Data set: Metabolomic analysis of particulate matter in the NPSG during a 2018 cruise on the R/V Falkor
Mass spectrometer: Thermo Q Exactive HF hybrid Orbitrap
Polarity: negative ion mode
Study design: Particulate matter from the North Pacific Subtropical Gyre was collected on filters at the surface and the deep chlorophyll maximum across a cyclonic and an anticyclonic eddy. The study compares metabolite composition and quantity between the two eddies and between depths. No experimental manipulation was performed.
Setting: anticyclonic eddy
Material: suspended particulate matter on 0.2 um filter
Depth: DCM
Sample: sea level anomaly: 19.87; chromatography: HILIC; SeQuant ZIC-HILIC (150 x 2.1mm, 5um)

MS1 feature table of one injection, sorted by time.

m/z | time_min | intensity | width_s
100.954 | 13.16 | 4.5e5 | 16
191.013 | 13.16 | 4.0e5 | 8
752.871 | 13.16 | 3.4e5 | 13
550.743 | 13.16 | 3.3e5 | 8
227.318 | 13.18 | 5.3e5 | 17
622.848 | 13.18 | 4.0e5 | 7
96.994 | 13.18 | 3.6e5 | 17
111.946 | 13.19 | 6.0e5 | 10
100.959 | 13.19 | 5.7e5 | 30
334.835 | 13.19 | 3.3e5 | 6
227.314 | 13.21 | 6.1e5 | 32
526.777 | 13.21 | 4.5e5 | 26
103.998 | 13.21 | 4.0e5 | 9
91.029 | 13.24 | 6.4e5 | 7
132.056 | 13.24 | 5.8e5 | 5
195.630 | 13.24 | 2.9e5 | 7
97.029 | 13.25 | 6.4e5 | 17
548.746 | 13.27 | 6.1e5 | 23
96.983 | 13.28 | 2.9e5 | 7
412.846 | 13.28 | 2.5e5 | 8
60.869 | 13.30 | 5.8e5 | 14
117.018 | 13.30 | 5.4e5 | 25
131.035 | 13.30 | 3.4e5 | 12
156.902 | 13.33 | 4.7e5 | 33
73.028 | 13.33 | 3.0e5 | 158
97.048 | 13.35 | 4.6e5 | 25
254.871 | 13.36 | 3.8e5 | 38
96.934 | 13.36 | 3.4e5 | 11
97.029 | 13.38 | 5.2e5 | 11
413.833 | 13.38 | 5.1e5 | 29
100.954 | 13.39 | 3.6e5 | 4
434.800 | 13.42 | 6.4e5 | 19
171.067 | 13.47 | 5.1e5 | 10
159.066 | 13.47 | 3.6e5 | 14
61.009 | 13.47 | 2.0e5 | 10
82.029 | 13.48 | 7.0e5 | 6
120.056 | 13.48 | 5.9e5 | 7
81.045 | 13.48 | 5.8e5 | 7
78.918 | 13.48 | 4.7e5 | 32
131.035 | 13.48 | 4.7e5 | 6
90.009 | 13.48 | 3.5e5 | 5
227.312 | 13.48 | 3.1e5 | 28
91.021 | 13.50 | 2.2e5 | 42
170.883 | 13.50 | 2.2e5 | 25
435.802 | 13.51 | 5.5e5 | 4
87.008 | 13.51 | 5.4e5 | 105
75.008 | 13.51 | 5.1e5 | 5
171.102 | 13.51 | 4.3e5 | 6
199.170 | 13.51 | 4.1e5 | 10
88.987 | 13.51 | 3.4e5 | 12
93.033 | 13.51 | 3.4e5 | 13
187.097 | 13.51 | 3.3e5 | 5
61.027 | 13.51 | 2.6e5 | 16
85.028 | 13.51 | 2.2e5 | 35
89.023 | 13.53 | 6.2e5 | 7
336.846 | 13.53 | 4.1e5 | 7
157.123 | 13.53 | 3.8e5 | 17
336.834 | 13.54 | 4.6e5 | 57
101.023 | 13.54 | 2.6e5 | 41
99.044 | 13.54 | 2.5e5 | 28
262.903 | 13.56 | 3.3e5 | 24
103.998 | 13.57 | 3.8e5 | 32
127.039 | 13.57 | 3.1e5 | 10
254.894 | 13.59 | 2.4e5 | 21
185.082 | 13.60 | 1.7e5 | 22
234.907 | 13.60 | 1.7e5 | 13
60.967 | 13.62 | 5.3e5 | 32
131.036 | 13.62 | 5.0e5 | 4
129.055 | 13.62 | 4.8e5 | 309
118.040 | 13.62 | 4.7e5 | 3
92.024 | 13.62 | 4.3e5 | 21
163.062 | 13.62 | 3.6e5 | 8
352.811 | 13.62 | 1.9e5 | 18
234.870 | 13.62 | 1.6e5 | 16
60.974 | 13.62 | 1.6e5 | 9
61.010 | 13.62 | 1.5e5 | 10
112.985 | 13.63 | 1.8e5 | 22
201.077 | 13.63 | 1.3e5 | 17
97.965 | 13.65 | 1.6e5 | 13
96.977 | 13.67 | 5.9e5 | 15
96.714 | 13.67 | 5.1e5 | 10
338.831 | 13.67 | 2.1e5 | 10
129.091 | 13.67 | 2.0e5 | 33
215.092 | 13.67 | 1.8e5 | 9
256.877 | 13.68 | 4.6e5 | 27
249.970 | 13.68 | 2.2e5 | 39
103.003 | 13.68 | 1.4e5 | 6
60.947 | 13.71 | 3.0e5 | 47
236.884 | 13.71 | 2.3e5 | 24
60.957 | 13.73 | 3.2e5 | 48
61.036 | 13.73 | 2.4e5 | 45
103.039 | 13.73 | 1.5e5 | 23
121.051 | 13.74 | 4.5e5 | 9
274.888 | 13.74 | 2.7e5 | 15
272.855 | 13.74 | 2.6e5 | 21
186.078 | 13.74 | 2.5e5 | 16
129.018 | 13.74 | 2.0e5 | 37
258.874 | 13.74 | 1.4e5 | 16
138.943 | 13.76 | 1.7e5 | 20
164.934 | 13.77 | 4.1e5 | 32
61.037 | 13.77 | 1.5e5 | 9
259.839 | 13.77 | 1.2e5 | 6
147.067 | 13.79 | 1.9e5 | 8
97.030 | 13.79 | 1.4e5 | 10
149.994 | 13.79 | 1.2e5 | 17
259.119 | 13.79 | 1.1e5 | 5
66.009 | 13.80 | 4.0e5 | 8
122.035 | 13.80 | 3.6e5 | 15
257.878 | 13.85 | 1.5e5 | 9
172.062 | 13.85 | 1.3e5 | 8
187.097 | 13.86 | 9.9e4 | 9
92.959 | 13.88 | 4.3e5 | 67
210.908 | 13.88 | 3.2e5 | 25
161.081 | 13.88 | 2.5e5 | 46
325.849 | 13.88 | 1.5e5 | 6
165.019 | 13.88 | 1.1e5 | 15
176.932 | 13.89 | 3.0e5 | 24
143.107 | 13.89 | 2.8e5 | 58
61.027 | 13.89 | 2.0e5 | 14
61.009 | 13.89 | 1.9e5 | 10
94.956 | 13.89 | 1.8e5 | 13
215.092 | 13.89 | 1.8e5 | 57
103.003 | 13.89 | 1.5e5 | 8
191.056 | 13.89 | 1.1e5 | 6
108.936 | 13.91 | 1.4e5 | 7
117.055 | 13.92 | 1.0e5 | 18
61.001 | 13.94 | 6.1e5 | 12
61.017 | 13.94 | 5.0e5 | 7
171.138 | 13.95 | 1.6e5 | 26
184.007 | 13.97 | 7.1e4 | 5
137.940 | 13.98 | 6.4e5 | 14
114.019 | 13.98 | 1.4e5 | 20
96.911 | 13.98 | 1.3e5 | 15
105.045 | 14.00 | 5.0e5 | 7
121.051 | 14.00 | 4.6e5 | 7
133.051 | 14.00 | 4.0e5 | 13
107.043 | 14.00 | 3.8e5 | 4
175.062 | 14.00 | 3.1e5 | 8
173.045 | 14.00 | 2.8e5 | 141
65.997 | 14.00 | 2.4e5 | 6
144.056 | 14.00 | 2.1e5 | 8
121.040 | 14.00 | 1.9e5 | 9
146.035 | 14.00 | 1.7e5 | 10
113.034 | 14.00 | 1.3e5 | 9
190.073 | 14.00 | 1.2e5 | 9
116.024 | 14.00 | 1.2e5 | 9
80.011 | 14.00 | 1.1e5 | 10
189.040 | 14.00 | 7.9e4 | 13
198.078 | 14.03 | 1.6e5 | 22
137.035 | 14.03 | 1.5e5 | 12
187.062 | 14.03 | 1.0e5 | 14
60.869 | 14.04 | 5.6e5 | 10
131.035 | 14.04 | 4.4e5 | 5
116.927 | 14.04 | 2.6e5 | 16
196.927 | 14.04 | 1.7e5 | 28
157.051 | 14.06 | 4.1e5 | 7
61.027 | 14.06 | 2.6e5 | 18
128.967 | 14.07 | 1.6e5 | 30
61.009 | 14.07 | 1.3e5 | 9
243.124 | 14.07 | 1.2e5 | 33
97.065 | 14.09 | 1.4e5 | 18
61.009 | 14.10 | 1.4e5 | 27
128.034 | 14.10 | 1.2e5 | 15
108.936 | 14.12 | 7.7e4 | 5
194.930 | 14.14 | 3.6e5 | 32
61.003 | 14.14 | 1.7e5 | 7
71.013 | 14.14 | 9.1e4 | 7
192.972 | 14.15 | 9.0e4 | 9
101.060 | 14.17 | 2.4e5 | 109
227.312 | 14.17 | 1.6e5 | 6
60.975 | 14.17 | 1.5e5 | 8
149.994 | 14.18 | 1.2e5 | 11
165.018 | 14.20 | 9.0e4 | 4
60.869 | 14.21 | 6.4e5 | 11
60.967 | 14.21 | 5.7e5 | 5
65.013 | 14.21 | 5.0e5 | 8
66.009 | 14.21 | 3.8e5 | 11
138.937 | 14.21 | 3.0e5 | 23
124.051 | 14.21 | 2.7e5 | 6
97.040 | 14.21 | 1.8e5 | 7
166.054 | 14.21 | 1.4e5 | 50
61.037 | 14.21 | 1.2e5 | 8
113.035 | 14.21 | 1.2e5 | 14
131.035 | 14.23 | 6.2e5 | 4
61.017 | 14.23 | 5.6e5 | 5
171.067 | 14.23 | 4.5e5 | 5
157.051 | 14.23 | 4.1e5 | 5
121.051 | 14.23 | 3.8e5 | 7
162.066 | 14.23 | 2.5e5 | 15
90.009 | 14.23 | 2.1e5 | 8
144.056 | 14.23 | 1.7e5 | 5
172.062 | 14.23 | 1.6e5 | 5
146.071 | 14.23 | 1.4e5 | 6
203.092 | 14.23 | 1.3e5 | 72
116.024 | 14.23 | 1.0e5 | 18
191.056 | 14.23 | 1.0e5 | 13
146.035 | 14.23 | 9.8e4 | 5
60.974 | 14.24 | 1.5e5 | 22
80.011 | 14.26 | 1.2e5 | 19
219.087 | 14.26 | 1.1e5 | 17
117.055 | 14.26 | 9.4e4 | 5
60.957 | 14.27 | 2.1e5 | 22
107.037 | 14.27 | 7.7e4 | 9
273.135 | 14.29 | 1.2e5 | 27
61.027 | 14.30 | 2.6e5 | 26
205.072 | 14.32 | 2.4e5 | 27
105.959 | 14.33 | 1.8e5 | 34
227.311 | 14.33 | 1.1e5 | 5
185.154 | 14.33 | 9.1e4 | 6
118.040 | 14.35 | 3.6e5 | 6
219.087 | 14.35 | 1.1e5 | 13
231.088 | 14.35 | 8.9e4 | 10
127.896 | 14.35 | 8.9e4 | 14
131.035 | 14.36 | 2.8e5 | 6
60.869 | 14.38 | 4.4e5 | 6
61.010 | 14.38 | 1.6e5 | 37
150.959 | 14.38 | 9.8e4 | 30
98.966 | 14.39 | 5.6e5 | 19
134.071 | 14.39 | 1.5e5 | 7
213.149 | 14.39 | 1.3e5 | 74
60.979 | 14.39 | 1.2e5 | 21
191.056 | 14.39 | 9.3e4 | 28
96.976 | 14.41 | 1.1e5 | 24
136.076 | 14.41 | 1.0e5 | 17
150.950 | 14.41 | 1.0e5 | 5
117.003 | 14.41 | 8.2e4 | 15
83.993 | 14.41 | 7.3e4 | 7
125.035 | 14.44 | 1.9e5 | 11
158.007 | 14.44 | 1.4e5 | 52
96.911 | 14.44 | 9.0e4 | 11
164.934 | 14.44 | 8.8e4 | 9
92.024 | 14.46 | 7.1e5 | 7
148.051 | 14.46 | 6.1e5 | 13
136.051 | 14.46 | 5.8e5 | 5
134.035 | 14.46 | 5.2e5 | 12
82.029 | 14.46 | 5.0e5 | 10
131.035 | 14.46 | 4.9e5 | 6
122.035 | 14.46 | 4.9e5 | 5
108.019 | 14.46 | 4.8e5 | 5
90.009 | 14.46 | 4.6e5 | 4
95.024 | 14.46 | 3.8e5 | 6
110.035 | 14.46 | 3.8e5 | 7
65.997 | 14.46 | 3.6e5 | 9
98.024 | 14.46 | 3.5e5 | 11
173.082 | 14.46 | 2.1e5 | 24
111.019 | 14.46 | 1.7e5 | 10
96.008 | 14.46 | 1.6e5 | 43
150.030 | 14.46 | 1.5e5 | 10
216.089 | 14.46 | 1.4e5 | 26
152.046 | 14.46 | 1.4e5 | 10
210.078 | 14.46 | 1.1e5 | 7
87.019 | 14.50 | 1.1e5 | 6
97.065 | 14.52 | 1.2e5 | 20
61.027 | 14.53 | 2.9e5 | 15
172.976 | 14.53 | 2.0e5 | 5
149.994 | 14.53 | 1.3e5 | 8
61.115 | 14.55 | 5.4e5 | 8
289.130 | 14.55 | 1.2e5 | 32
128.034 | 14.55 | 9.7e4 | 6
217.108 | 14.55 | 8.9e4 | 15
60.947 | 14.56 | 3.0e5 | 47
155.999 | 14.56 | 1.6e5 | 57
60.974 | 14.58 | 1.5e5 | 15
61.001 | 14.61 | 6.0e5 | 4
107.024 | 14.61 | 3.6e5 | 8
87.044 | 14.61 | 2.7e5 | 87
138.066 | 14.61 | 2.3e5 | 7
177.077 | 14.61 | 2.2e5 | 17
252.921 | 14.61 | 1.5e5 | 63
111.019 | 14.61 | 1.4e5 | 16
137.035 | 14.61 | 1.3e5 | 38
184.062 | 14.61 | 1.3e5 | 22
149.046 | 14.64 | 1.9e5 | 10
114.019 | 14.64 | 1.6e5 | 11
96.911 | 14.64 | 1.4e5 | 26
201.113 | 14.64 | 9.7e4 | 14
122.035 | 14.65 | 3.4e5 | 10
72.008 | 14.65 | 1.0e5 | 11
65.013 | 14.67 | 6.1e5 | 6
68.013 | 14.67 | 5.8e5 | 8
65.997 | 14.67 | 3.4e5 | 6
110.035 | 14.67 | 3.0e5 | 8
111.055 | 14.67 | 2.2e5 | 14
60.974 | 14.67 | 1.7e5 | 20
125.035 | 14.67 | 1.7e5 | 23
94.913 | 14.68 | 1.7e5 | 5
202.073 | 14.68 | 1.3e5 | 14
135.055 | 14.68 | 1.2e5 | 16
231.088 | 14.68 | 9.3e4 | 10
185.154 | 14.71 | 7.8e4 | 7
61.027 | 14.73 | 2.5e5 | 5
60.978 | 14.73 | 1.4e5 | 8
196.927 | 14.73 | 1.0e5 | 5
219.087 | 14.73 | 9.5e4 | 9
61.009 | 14.76 | 1.9e5 | 40
131.035 | 14.77 | 6.2e5 | 15
118.040 | 14.77 | 4.9e5 | 10
61.036 | 14.77 | 2.1e5 | 29
146.071 | 14.77 | 1.9e5 | 11
146.035 | 14.77 | 1.6e5 | 28
226.054 | 14.77 | 1.1e5 | 24
149.994 | 14.77 | 8.6e4 | 7
136.076 | 14.80 | 9.5e4 | 15
117.003 | 14.82 | 1.1e5 | 16
194.905 | 14.82 | 8.9e4 | 11
117.055 | 14.83 | 1.0e5 | 22
61.027 | 14.85 | 2.7e5 | 42
97.065 | 14.85 | 1.1e5 | 38
161.046 | 14.87 | 1.6e5 | 38
148.051 | 14.88 | 5.6e5 | 10
120.056 | 14.88 | 5.3e5 | 7
118.040 | 14.88 | 4.9e5 | 7
121.051 | 14.88 | 4.8e5 | 13
134.035 | 14.88 | 4.7e5 | 9
130.040 | 14.88 | 4.7e5 | 10
171.067 | 14.88 | 4.5e5 | 6
157.051 | 14.88 | 4.4e5 | 8
90.009 | 14.88 | 4.3e5 | 5
163.062 | 14.88 | 4.1e5 | 7
105.045 | 14.88 | 4.1e5 | 8
133.051 | 14.88 | 3.4e5 | 10
159.067 | 14.88 | 3.4e5 | 7
175.062 | 14.88 | 2.8e5 | 10
160.051 | 14.88 | 2.5e5 | 6
172.062 | 14.88 | 2.4e5 | 6
119.024 | 14.88 | 2.4e5 | 8
147.067 | 14.88 | 2.3e5 | 6
186.078 | 14.88 | 2.2e5 | 14
116.024 | 14.88 | 2.0e5 | 12
187.062 | 14.88 | 1.9e5 | 7
198.078 | 14.88 | 1.9e5 | 18
216.089 | 14.88 | 1.8e5 | 6
146.071 | 14.88 | 1.8e5 | 12
201.077 | 14.88 | 1.5e5 | 12
146.035 | 14.88 | 1.4e5 | 7
184.062 | 14.88 | 1.3e5 | 8
156.056 | 14.88 | 1.2e5 | 8
190.073 | 14.88 | 1.1e5 | 10
158.035 | 14.88 | 9.3e4 | 9
99.008 | 14.88 | 7.6e4 | 5
61.036 | 14.90 | 2.1e5 | 6
243.124 | 14.90 | 1.4e5 | 30
93.008 | 14.93 | 2.9e5 | 9
219.087 | 14.93 | 9.2e4 | 10
83.049 | 14.93 | 8.7e4 | 15
207.953 | 14.96 | 7.9e4 | 12
61.017 | 14.97 | 2.1e5 | 7
116.927 | 15.00 | 4.1e5 | 68
63.999 | 15.05 | 1.2e5 | 31
60.967 | 15.08 | 4.9e5 | 6
227.311 | 15.08 | 1.8e5 | 54
158.007 | 15.08 | 1.1e5 | 16
191.056 | 15.11 | 1.1e5 | 24
113.060 | 15.11 | 7.3e4 | 6
61.009 | 15.12 | 1.6e5 | 29
60.974 | 15.12 | 1.5e5 | 16
202.073 | 15.12 | 1.3e5 | 8
231.087 | 15.14 | 8.3e4 | 7
61.115 | 15.17 | 6.7e5 | 21
68.013 | 15.17 | 6.1e5 | 7
66.009 | 15.17 | 3.8e5 | 9
96.008 | 15.17 | 1.4e5 | 19
61.009 | 15.17 | 1.2e5 | 13
139.050 | 15.17 | 9.1e4 | 6
165.019 | 15.17 | 9.0e4 | 6
185.154 | 15.17 | 8.5e4 | 13
149.962 | 15.18 | 1.5e5 | 48
135.982 | 15.20 | 1.4e5 | 21
125.035 | 15.22 | 1.9e5 | 5
149.046 | 15.22 | 1.6e5 | 13
160.978 | 15.22 | 1.4e5 | 14
187.062 | 15.22 | 1.2e5 | 12
94.913 | 15.22 | 1.1e5 | 24
172.062 | 15.22 | 1.1e5 | 8
94.963 | 15.22 | 1.0e5 | 28
149.994 | 15.22 | 9.9e4 | 34
113.060 | 15.22 | 7.4e4 | 10
61.017 | 15.23 | 4.8e5 | 6
95.979 | 15.25 | 1.7e5 | 60
259.119 | 15.26 | 1.7e5 | 34
60.974 | 15.26 | 1.7e5 | 20
61.008 | 15.26 | 1.4e5 | 15
103.039 | 15.26 | 9.7e4 | 7
96.976 | 15.26 | 9.7e4 | 25
61.998 | 15.28 | 1.7e5 | 6
60.976 | 15.28 | 1.7e5 | 9
273.135 | 15.28 | 9.7e4 | 19
60.980 | 15.29 | 1.9e5 | 26
136.076 | 15.29 | 8.1e4 | 15
252.921 | 15.31 | 9.0e4 | 6
155.071 | 15.32 | 8.6e4 | 16
65.013 | 15.34 | 6.6e5 | 11
148.051 | 15.34 | 6.0e5 | 6
105.045 | 15.34 | 5.5e5 | 6
157.051 | 15.34 | 4.7e5 | 6
175.062 | 15.34 | 4.3e5 | 5
171.067 | 15.34 | 4.2e5 | 5
150.066 | 15.34 | 3.9e5 | 15
98.966 | 15.34 | 3.8e5 | 12
186.078 | 15.34 | 3.1e5 | 18
